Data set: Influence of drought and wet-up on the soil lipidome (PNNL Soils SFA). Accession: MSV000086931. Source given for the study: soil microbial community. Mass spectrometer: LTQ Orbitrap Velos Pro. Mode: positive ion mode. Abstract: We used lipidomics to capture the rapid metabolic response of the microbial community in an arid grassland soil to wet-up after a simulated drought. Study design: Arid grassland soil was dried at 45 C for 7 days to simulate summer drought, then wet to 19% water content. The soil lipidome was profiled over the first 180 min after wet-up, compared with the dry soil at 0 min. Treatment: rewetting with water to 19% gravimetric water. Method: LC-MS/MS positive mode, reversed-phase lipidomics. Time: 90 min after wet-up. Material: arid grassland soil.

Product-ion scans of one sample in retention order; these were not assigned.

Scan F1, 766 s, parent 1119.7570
<pre>
  571.4176 (100)
  696.2581 (3)
  1101.2552 (3)
  1101.8918 (16)
</pre>

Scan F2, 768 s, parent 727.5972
<pre>
  250.1532 (12)
  252.1703 (5)
  269.2914 (3)
  292.2219 (3)
  296.2146 (3)
  337.3828 (4)
  456.4174 (4)
  470.4374 (4)
  498.4450 (8)
  524.4633 (3)
  564.5375 (5)
  588.4875 (4)
  590.5747 (4)
  606.5398 (21)
  628.5765 (12)
  646.5551 (100)
  678.6167 (18)
  691.6329 (14)
  708.6611 (28)
  709.6070 (77)
  710.5364 (9)
  727.5964 (21)
</pre>

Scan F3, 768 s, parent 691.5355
<pre>
  231.0914 (12)
  245.1328 (5)
  344.2593 (10)
  358.2650 (3)
  461.3819 (10)
  479.5229 (3)
  560.4985 (14)
  574.4850 (5)
  578.4163 (100)
  591.7963 (4)
  592.5049 (32)
  655.5560 (4)
  663.5518 (5)
  672.6114 (7)
  673.5494 (36)
  674.5891 (3)
</pre>

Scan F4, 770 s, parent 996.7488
<pre>
  684.3787 (4)
  718.4034 (6)
  897.6802 (5)
  921.4455 (5)
  925.6459 (3)
  927.3934 (8)
  928.5575 (5)
  934.6692 (4)
  938.6013 (4)
  942.7963 (3)
  943.7515 (8)
  951.6947 (4)
  952.7986 (3)
  959.9479 (4)
  960.7085 (13)
  961.7263 (13)
  964.7325 (15)
  965.7947 (5)
  968.8218 (5)
  977.7889 (17)
  978.7476 (100)
  979.6916 (26)
</pre>

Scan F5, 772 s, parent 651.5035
<pre>
  203.0809 (8)
  316.1909 (7)
  449.4254 (24)
  520.4351 (15)
  538.4207 (100)
  623.4908 (3)
  633.5383 (11)
</pre>

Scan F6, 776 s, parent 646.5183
<pre>
  177.0107 (13)
  250.1906 (13)
  251.1266 (5)
  252.0885 (7)
  296.1657 (4)
  337.2078 (5)
  381.4548 (4)
  419.4486 (5)
  430.3636 (4)
  456.3522 (3)
  482.3691 (4)
  496.4342 (4)
  522.4160 (5)
  550.3107 (4)
  576.5102 (3)
  578.3912 (4)
  590.3576 (8)
  604.5721 (4)
  610.5667 (5)
  618.6309 (4)
  628.4905 (100)
  629.5144 (17)
</pre>

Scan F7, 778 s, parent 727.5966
<pre>
  250.1068 (13)
  252.1258 (7)
  269.1476 (4)
  292.1756 (4)
  337.2655 (4)
  344.2363 (3)
  346.2797 (4)
  372.2598 (17)
  373.3082 (6)
  430.3995 (4)
  498.3586 (7)
  524.5152 (3)
  564.4542 (4)
  578.4637 (3)
  588.5223 (4)
  606.4792 (20)
  628.5037 (13)
  646.5284 (100)
  678.5763 (19)
  708.7463 (6)
  709.6062 (16)
  710.5055 (4)
</pre>

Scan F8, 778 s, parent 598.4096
<pre>
  393.2643 (15)
  411.2669 (16)
  417.4544 (4)
  435.3774 (6)
  443.3741 (6)
  461.2886 (24)
  479.3332 (11)
  513.2469 (43)
  514.3632 (3)
  530.4037 (5)
  537.4700 (6)
  552.6401 (4)
  562.5438 (10)
  563.4591 (6)
  579.5437 (19)
  580.5834 (100)
  581.4531 (48)
</pre>

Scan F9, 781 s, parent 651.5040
<pre>
  203.0679 (8)
  316.2025 (9)
  449.3663 (28)
  520.3752 (14)
  537.7880 (11)
  538.4165 (100)
  583.3671 (7)
  623.5386 (4)
  633.4481 (15)
</pre>

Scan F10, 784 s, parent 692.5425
<pre>
  560.4705 (4)
  561.4654 (5)
  578.4645 (10)
  579.4701 (23)
  593.4835 (7)
  656.6134 (7)
  673.5973 (10)
  674.5807 (100)
  675.4376 (5)
</pre>

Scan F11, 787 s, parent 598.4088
<pre>
  332.1822 (24)
  343.1482 (9)
  367.1771 (5)
  393.1948 (30)
  411.1586 (39)
  417.3501 (7)
  435.3562 (5)
  443.2439 (6)
  445.2782 (7)
  461.3030 (26)
  479.2761 (24)
  495.2885 (6)
  513.2509 (69)
  514.0187 (4)
  516.4902 (13)
  537.4612 (6)
  553.5319 (4)
  562.4960 (6)
  563.4442 (11)
  579.7524 (15)
  580.5433 (76)
  581.3979 (100)
</pre>

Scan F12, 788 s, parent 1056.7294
<pre>
  592.3839 (6)
  625.4194 (4)
  643.3887 (42)
  661.3713 (100)
  891.7216 (4)
  1038.7279 (33)
  1039.5792 (3)
</pre>

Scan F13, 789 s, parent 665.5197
<pre>
  213.0839 (3)
  217.0838 (9)
  330.2047 (8)
  449.3793 (9)
  548.4375 (15)
  566.4416 (100)
  637.6081 (4)
  647.5380 (11)
</pre>

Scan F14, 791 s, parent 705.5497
<pre>
  132.1018 (8)
  150.0771 (4)
  164.0927 (4)
  166.0719 (3)
  199.1802 (29)
  200.1638 (4)
  227.1752 (14)
  245.1854 (34)
  348.2892 (8)
  366.2996 (7)
  433.3778 (100)
  461.3727 (87)
  479.3836 (6)
  546.4600 (3)
</pre>

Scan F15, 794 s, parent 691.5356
<pre>
  217.1305 (8)
  330.2852 (6)
  385.4261 (15)
  475.4510 (10)
  574.4926 (15)
  578.4633 (10)
  592.4801 (100)
  663.6143 (4)
  672.6916 (7)
  673.6111 (20)
</pre>

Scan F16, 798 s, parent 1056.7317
<pre>
  592.3712 (4)
  643.3482 (40)
  647.4353 (7)
  657.3445 (3)
  661.3980 (100)
  675.4654 (8)
  679.3691 (4)
  891.6224 (6)
  1020.7339 (6)
  1038.7227 (65)
  1039.6343 (6)
</pre>

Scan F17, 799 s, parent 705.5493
<pre>
  132.1017 (7)
  151.0612 (9)
  164.0928 (10)
  199.1802 (30)
  200.1640 (4)
  227.1752 (14)
  245.1855 (36)
  348.2893 (7)
  366.2993 (6)
  433.3779 (100)
  461.3729 (87)
  478.4015 (4)
  479.3806 (5)
</pre>

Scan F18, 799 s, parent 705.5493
<pre>
  245.1551 (16)
  358.2650 (10)
  461.3996 (11)
  479.3690 (3)
  564.5320 (3)
  574.4697 (16)
  591.6068 (6)
  592.5175 (100)
  677.5945 (4)
  686.5854 (5)
  687.5662 (26)
</pre>

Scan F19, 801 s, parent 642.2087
<pre>
  95.0851 (5)
  96.1118 (4)
  133.1016 (7)
  147.1172 (4)
  156.8698 (4)
  204.0258 (4)
  223.0632 (11)
  237.0790 (36)
  266.9999 (15)
  281.0504 (23)
  283.2629 (9)
  285.0098 (11)
  299.0599 (9)
  335.3990 (4)
  341.0172 (20)
  355.0689 (100)
  398.2296 (5)
  434.0663 (4)
  453.8283 (4)
  511.4647 (4)
  557.1309 (4)
  624.5634 (7)
</pre>

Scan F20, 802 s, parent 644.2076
<pre>
  223.0038 (8)
  225.0732 (7)
  355.0583 (16)
  356.0793 (13)
  357.0556 (31)
  371.0959 (20)
  372.1000 (13)
  373.1084 (43)
  445.0799 (7)
  446.1138 (10)
  447.1155 (27)
  564.7335 (6)
  579.1208 (10)
  593.0518 (3)
  594.2053 (16)
  595.1483 (100)
  598.7841 (4)
  607.7808 (6)
  609.1007 (30)
  625.5450 (40)
  626.5299 (53)
  627.5911 (4)
</pre>

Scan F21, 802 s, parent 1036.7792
<pre>
  680.5814 (3)
  968.5411 (6)
  978.8088 (5)
  980.6015 (3)
  1000.6195 (5)
  1001.4042 (3)
  1004.8735 (28)
  1008.5421 (3)
  1018.7983 (100)
  1019.7091 (15)
</pre>

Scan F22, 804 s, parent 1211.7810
<pre>
  536.3498 (17)
  676.4215 (12)
  713.4685 (26)
  823.5846 (23)
  826.5214 (44)
  935.7089 (7)
  936.7195 (60)
  1083.6561 (100)
  1143.6521 (4)
  1175.9806 (4)
  1179.7648 (5)
  1193.7550 (25)
</pre>

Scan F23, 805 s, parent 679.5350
<pre>
  227.1337 (4)
  231.1078 (12)
  344.2561 (9)
  449.3812 (9)
  552.4269 (3)
  562.4648 (14)
  566.4248 (4)
  580.4397 (100)
  651.5262 (5)
  661.5794 (6)
</pre>

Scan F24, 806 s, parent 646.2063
<pre>
  100.1118 (18)
  134.0874 (6)
  239.0778 (7)
  262.8174 (6)
  341.8854 (6)
  343.3344 (7)
  364.3555 (14)
  381.3835 (100)
  382.3870 (20)
  465.3341 (7)
  511.3103 (5)
  525.1339 (6)
  568.5481 (6)
</pre>

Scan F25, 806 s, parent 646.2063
<pre>
  356.1968 (6)
  357.0912 (22)
  358.1361 (8)
  359.0529 (11)
  371.0792 (6)
  372.2142 (7)
  373.0845 (30)
  374.1307 (9)
  375.1469 (23)
  381.4310 (11)
  447.2204 (11)
  448.1155 (7)
  449.1034 (15)
  581.2213 (8)
  596.2205 (19)
  597.1326 (100)
  603.4841 (6)
  604.6258 (6)
  611.0048 (27)
  627.5922 (27)
  628.5342 (68)
  629.6469 (6)
</pre>

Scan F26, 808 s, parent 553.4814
<pre>
  443.4207 (9)
  461.4468 (54)
  485.3497 (6)
  534.8687 (8)
  535.4946 (100)
  536.4407 (18)
</pre>

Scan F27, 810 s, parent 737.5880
<pre>
  95.0850 (92)
  107.0847 (58)
  109.1007 (95)
  121.1008 (68)
  123.1161 (50)
  133.1009 (71)
  135.1157 (90)
  145.0997 (38)
  147.1164 (60)
  149.0446 (67)
  149.1319 (42)
  164.0925 (71)
  165.0895 (90)
  175.1473 (40)
  177.0543 (83)
  184.0732 (90)
  380.3145 (81)
  449.3765 (55)
  718.5433 (100)
  719.4573 (50)
  719.5436 (84)
  719.6631 (51)
</pre>

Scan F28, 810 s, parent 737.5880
<pre>
  669.5254 (6)
  679.4932 (20)
  691.4742 (5)
  692.6377 (4)
  701.6003 (12)
  709.6013 (3)
  718.6722 (31)
  719.6047 (100)
  720.5822 (9)
</pre>

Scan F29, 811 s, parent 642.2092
<pre>
  149.0449 (5)
  150.8268 (4)
  175.9028 (3)
  221.0839 (5)
  223.0628 (14)
  229.2226 (3)
  237.0787 (49)
  266.9988 (16)
  281.0502 (23)
  285.0082 (10)
  299.0612 (13)
  319.8055 (3)
  341.0170 (22)
  355.0695 (100)
  359.0277 (9)
  371.1042 (6)
  403.3534 (3)
  409.1110 (3)
  411.8464 (3)
  543.5209 (3)
  550.1323 (4)
</pre>

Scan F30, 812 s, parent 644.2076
<pre>
  223.0449 (12)
  225.0422 (5)
  355.1628 (16)
  356.1240 (7)
  357.1397 (19)
  371.1114 (17)
  372.1186 (9)
  373.0994 (29)
  431.2610 (3)
  445.1946 (5)
  446.2021 (6)
  447.1995 (18)
  579.0939 (7)
  595.0919 (100)
  609.0582 (16)
  625.6689 (14)
  626.5946 (21)
</pre>

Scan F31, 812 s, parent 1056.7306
<pre>
  592.3840 (6)
  625.3732 (3)
  643.4169 (40)
  661.3956 (100)
  891.7491 (5)
  1038.7704 (27)
</pre>

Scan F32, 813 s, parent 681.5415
<pre>
  185.1644 (6)
  186.1680 (4)
  213.1602 (4)
  231.1696 (8)
  232.1732 (6)
  308.1961 (3)
  322.2121 (3)
  381.3829 (12)
  403.1491 (17)
  421.2776 (4)
  421.3778 (18)
  422.3807 (43)
  423.3843 (48)
  449.3728 (27)
  450.3762 (76)
  451.3792 (100)
  468.3862 (4)
  469.3914 (6)
  645.6277 (43)
</pre>

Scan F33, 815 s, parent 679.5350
<pre>
  231.1060 (18)
  344.2603 (13)
  449.3786 (12)
  548.4532 (14)
  562.5223 (8)
  566.4240 (100)
  580.4304 (65)
  651.5203 (6)
  661.5195 (6)
</pre>

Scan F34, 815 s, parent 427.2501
<pre>
  164.9850 (4)
  179.0007 (20)
  180.9799 (3)
  194.9956 (15)
  196.9747 (1)
  197.0113 (4)
  210.9905 (5)
  213.0064 (1)
  223.0965 (1)
  247.0632 (24)
  261.0788 (10)
  263.0579 (13)
  265.0736 (8)
  277.0734 (3)
  279.0529 (3)
  279.0891 (5)
  281.0681 (2)
  295.0839 (1)
  329.1411 (5)
  345.1385 (1)
  347.1522 (2)
  427.2499 (100)
</pre>

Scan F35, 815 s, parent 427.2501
<pre>
  165.0448 (7)
  178.9255 (53)
  194.9822 (16)
  223.0930 (12)
  246.9872 (77)
  260.9875 (87)
  262.9684 (21)
  265.0736 (5)
  276.9246 (15)
  279.0006 (16)
  287.0936 (4)
  303.0735 (4)
  329.0782 (100)
  343.0904 (9)
  345.0823 (11)
  347.1282 (12)
  371.1838 (13)
  381.2950 (6)
  391.3190 (6)
  399.3721 (3)
  409.2602 (41)
  411.1848 (7)
</pre>

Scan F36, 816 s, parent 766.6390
<pre>
  231.1263 (3)
  679.5737 (82)
  690.7272 (3)
  708.6709 (26)
  721.7361 (4)
  730.6925 (13)
  731.6793 (6)
  734.6884 (3)
  738.4277 (4)
  747.8943 (23)
  748.7096 (100)
  749.5853 (37)
</pre>

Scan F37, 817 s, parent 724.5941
<pre>
  132.1015 (11)
  184.0733 (5)
  185.1646 (20)
  186.1484 (9)
  199.1802 (10)
  213.1591 (14)
  227.1749 (10)
  231.1699 (100)
  336.2896 (4)
  413.2745 (8)
  421.3782 (43)
  449.3729 (90)
  466.3991 (14)
  467.3835 (14)
  520.4481 (8)
  566.4478 (4)
  577.5292 (4)
  578.5330 (14)
  651.5438 (4)
  676.5626 (10)
  677.5663 (6)
  682.5791 (4)
</pre>

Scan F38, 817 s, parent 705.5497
<pre>
  95.0849 (4)
  132.1013 (4)
  150.0771 (4)
  151.0612 (4)
  155.1179 (3)
  164.0926 (61)
  165.0978 (6)
  166.0721 (3)
  199.1801 (33)
  227.1752 (17)
  231.1699 (11)
  245.1854 (28)
  348.2892 (6)
  366.2993 (5)
  433.3776 (100)
  447.3932 (48)
  461.3725 (66)
  475.3883 (35)
  479.3810 (5)
</pre>

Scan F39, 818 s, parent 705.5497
<pre>
  164.0108 (3)
  227.0879 (5)
  231.1160 (5)
  245.1582 (18)
  344.2364 (4)
  358.2275 (15)
  461.3719 (13)
  475.3742 (6)
  564.5187 (4)
  574.4448 (19)
  588.4640 (9)
  592.4319 (100)
  606.4982 (56)
  669.5285 (4)
  677.4995 (6)
  686.6666 (10)
  687.5518 (35)
  688.4667 (3)
  705.5559 (15)
</pre>

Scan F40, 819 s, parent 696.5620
<pre>
  419.0690 (5)
  660.6299 (12)
  661.5906 (3)
  678.6001 (100)
  679.5328 (12)
</pre>

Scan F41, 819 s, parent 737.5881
<pre>
  669.4677 (5)
  678.7895 (3)
  679.5695 (26)
  693.5550 (3)
  701.5536 (16)
  702.5730 (4)
  718.5850 (25)
  719.5541 (100)
  720.4807 (12)
</pre>

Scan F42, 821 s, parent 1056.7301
<pre>
  592.3791 (5)
  629.4828 (12)
  643.4007 (41)
  647.3965 (29)
  661.3957 (100)
  873.7451 (5)
  891.7748 (6)
  1038.7253 (49)
  1039.5823 (6)
</pre>

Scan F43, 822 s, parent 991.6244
<pre>
  283.1569 (8)
  311.1709 (14)
  424.2650 (16)
  479.4453 (13)
  495.3381 (6)
  497.4440 (7)
  513.3093 (92)
  642.5051 (29)
  660.4421 (20)
  681.5325 (3)
  789.5618 (34)
  807.5389 (29)
  844.6734 (5)
  902.6177 (27)
  920.0696 (10)
  920.7163 (100)
  946.6910 (4)
  963.7198 (51)
  973.6552 (48)
</pre>

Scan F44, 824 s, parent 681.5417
<pre>
  100.1116 (6)
  109.1010 (3)
  185.1646 (5)
  209.1279 (5)
  231.1702 (5)
  232.1725 (3)
  308.1954 (5)
  322.2116 (13)
  364.3564 (7)
  381.3834 (29)
  393.2853 (6)
  403.1498 (5)
  421.2801 (14)
  421.3784 (13)
  422.3810 (26)
  423.3848 (31)
  449.3725 (15)
  450.3761 (41)
  451.3790 (52)
  645.6285 (100)
  663.5650 (5)
</pre>

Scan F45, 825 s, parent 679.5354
<pre>
  231.1052 (16)
  344.2805 (10)
  449.3903 (11)
  548.4851 (14)
  562.5521 (6)
  566.4613 (100)
  580.4902 (48)
  651.5429 (5)
  661.6359 (10)
</pre>

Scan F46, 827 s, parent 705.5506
<pre>
  231.1357 (13)
  344.2876 (10)
  475.4224 (12)
  574.4910 (15)
  588.5118 (7)
  592.4821 (100)
  606.4865 (42)
  677.5706 (5)
  687.6040 (11)
</pre>

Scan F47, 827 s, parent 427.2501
<pre>
  164.9850 (11)
  167.0336 (4)
  179.0008 (43)
  180.9800 (11)
  194.9957 (34)
  196.9750 (4)
  197.0113 (9)
  210.9906 (10)
  213.0063 (3)
  223.0964 (4)
  247.0633 (46)
  261.0788 (14)
  263.0580 (25)
  265.0737 (16)
  277.0739 (5)
  279.0530 (5)
  279.0893 (7)
  281.0686 (4)
  329.1411 (5)
  347.1517 (3)
  371.2213 (3)
  427.2501 (100)
</pre>

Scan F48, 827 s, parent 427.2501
<pre>
  165.0837 (8)
  178.9486 (51)
  194.9782 (16)
  223.0386 (22)
  247.0378 (81)
  261.0306 (87)
  263.0302 (18)
  265.0469 (7)
  277.0759 (13)
  279.0240 (13)
  287.2073 (7)
  303.2390 (7)
  329.1103 (100)
  343.2089 (15)
  345.2386 (12)
  347.1901 (14)
  353.4063 (6)
  371.2653 (27)
  381.4512 (6)
  391.3481 (10)
  409.3502 (82)
  411.2523 (5)
</pre>

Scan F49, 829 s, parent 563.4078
<pre>
  341.2180 (9)
  371.2091 (9)
  427.2897 (14)
  439.2955 (13)
  495.3635 (100)
  527.4602 (3)
  544.5408 (5)
  545.4628 (26)
</pre>

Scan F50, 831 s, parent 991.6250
<pre>
  283.1024 (8)
  311.0672 (12)
  424.1877 (17)
  479.3787 (14)
  495.2999 (6)
  497.3914 (7)
  513.2786 (93)
  582.3572 (4)
  642.4470 (29)
  660.4153 (18)
  681.5700 (3)
  788.9160 (3)
  789.5423 (30)
  807.5018 (29)
  828.6066 (4)
  844.6032 (4)
  902.6030 (27)
  920.5762 (100)
  946.6776 (3)
  963.6840 (46)
  973.6344 (51)
</pre>

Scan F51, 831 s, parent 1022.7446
<pre>
  173.1285 (18)
  201.1234 (33)
  231.1696 (14)
  296.1963 (35)
  310.2121 (16)
  314.2054 (31)
  368.3512 (36)
  396.3456 (22)
  397.2432 (18)
  409.2810 (14)
  427.2903 (18)
  465.3667 (77)
  468.3153 (14)
  478.3017 (13)
  483.3814 (28)
  496.3144 (28)
  550.4557 (75)
  578.4528 (42)
  581.3967 (14)
  591.3845 (36)
  609.3959 (100)
  627.4040 (28)
</pre>

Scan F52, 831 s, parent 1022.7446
<pre>
  558.3488 (6)
  591.4568 (3)
  609.4022 (32)
  627.4326 (100)
  645.5123 (4)
  873.7401 (3)
  891.6925 (6)
  1004.7900 (34)
</pre>

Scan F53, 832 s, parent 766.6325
<pre>
  380.3829 (7)
  498.4080 (4)
  679.6042 (4)
  708.6526 (8)
  721.5895 (3)
  730.6221 (9)
  731.6564 (5)
  734.6163 (4)
  747.6660 (19)
  748.6613 (100)
  749.5759 (31)
  766.6230 (77)
</pre>

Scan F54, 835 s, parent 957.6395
<pre>
  249.1058 (5)
  277.0672 (8)
  390.2267 (11)
  461.2751 (4)
  479.3069 (77)
  497.3749 (5)
  642.4888 (20)
  660.4792 (15)
  681.5441 (4)
  755.5131 (28)
  773.5349 (26)
  844.5930 (8)
  868.5917 (25)
  886.6173 (100)
  929.6901 (40)
  938.9296 (3)
  939.7086 (34)
</pre>

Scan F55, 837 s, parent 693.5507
<pre>
  245.1465 (12)
  358.2876 (8)
  449.4182 (7)
  562.4877 (14)
  580.4463 (100)
  665.5566 (4)
  675.5457 (6)
</pre>

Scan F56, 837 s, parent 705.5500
<pre>
  132.1014 (7)
  150.0770 (6)
  164.0927 (12)
  185.1644 (25)
  186.1481 (4)
  199.1801 (9)
  213.1591 (11)
  227.1753 (7)
  231.1698 (30)
  245.1859 (5)
  362.3048 (9)
  380.3152 (8)
  433.3781 (15)
  447.3934 (100)
  461.3730 (9)
  475.3882 (88)
  492.4136 (3)
  493.3972 (5)
</pre>

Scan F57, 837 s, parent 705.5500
<pre>
  231.1152 (12)
  344.2688 (9)
  475.4129 (12)
  493.4189 (3)
  574.4559 (17)
  588.5135 (4)
  591.8839 (10)
  592.5195 (100)
  606.4545 (34)
  669.5551 (4)
  677.6046 (5)
  686.5915 (7)
  687.5434 (30)
</pre>

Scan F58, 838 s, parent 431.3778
<pre>
  175.0617 (3)
  176.0178 (3)
  273.2208 (4)
  385.3302 (5)
  393.3097 (4)
  394.3761 (5)
  395.3163 (45)
  411.3584 (4)
  412.4664 (15)
  413.3490 (100)
</pre>

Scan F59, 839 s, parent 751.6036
<pre>
  380.3065 (4)
  456.4225 (5)
  457.4905 (4)
  474.4417 (23)
  475.4683 (13)
  494.5106 (4)
  512.3923 (10)
  513.4265 (6)
  663.6073 (3)
  683.5024 (7)
  691.7725 (6)
  692.9949 (8)
  693.6204 (69)
  705.6923 (7)
  706.6343 (22)
  707.6233 (4)
  714.9981 (3)
  715.6575 (16)
  723.6961 (4)
  732.7706 (19)
  733.6491 (100)
  734.6044 (8)
</pre>

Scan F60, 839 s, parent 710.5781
<pre>
  516.5153 (11)
  530.6483 (7)
  534.5798 (3)
  548.6257 (3)
  674.6671 (10)
  691.8536 (10)
  692.6751 (100)
  693.6063 (8)
</pre>

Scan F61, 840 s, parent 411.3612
<pre>
  163.1148 (3)
  229.1185 (3)
  253.1902 (4)
  257.1084 (3)
  271.1319 (6)
  275.1632 (5)
  287.1080 (3)
  289.0782 (4)
  295.2279 (3)
  299.1635 (3)
  313.2950 (5)
  327.2411 (5)
  341.2962 (6)
  351.2070 (16)
  352.2229 (8)
  355.2410 (5)
  369.2396 (3)
  375.3618 (4)
  383.4200 (4)
  392.2687 (3)
  393.3123 (100)
  394.3284 (4)
</pre>

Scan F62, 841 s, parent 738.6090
<pre>
  132.1016 (14)
  184.0731 (8)
  199.1803 (32)
  200.1642 (14)
  227.1751 (21)
  245.1855 (95)
  336.2898 (5)
  421.3783 (52)
  427.2905 (7)
  449.3730 (100)
  466.3993 (15)
  467.3836 (17)
  534.4619 (17)
  562.4567 (3)
  580.4669 (5)
  665.5561 (5)
</pre>

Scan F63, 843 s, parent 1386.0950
<pre>
  449.3682 (10)
  466.4976 (4)
  562.4979 (4)
  580.5519 (11)
  693.0806 (8)
  693.7046 (100)
  824.5590 (3)
  1007.8492 (3)
  1282.0988 (3)
  1314.9454 (4)
  1349.9816 (12)
  1354.0293 (4)
  1367.3956 (7)
  1368.0470 (34)
  1368.9677 (15)
</pre>
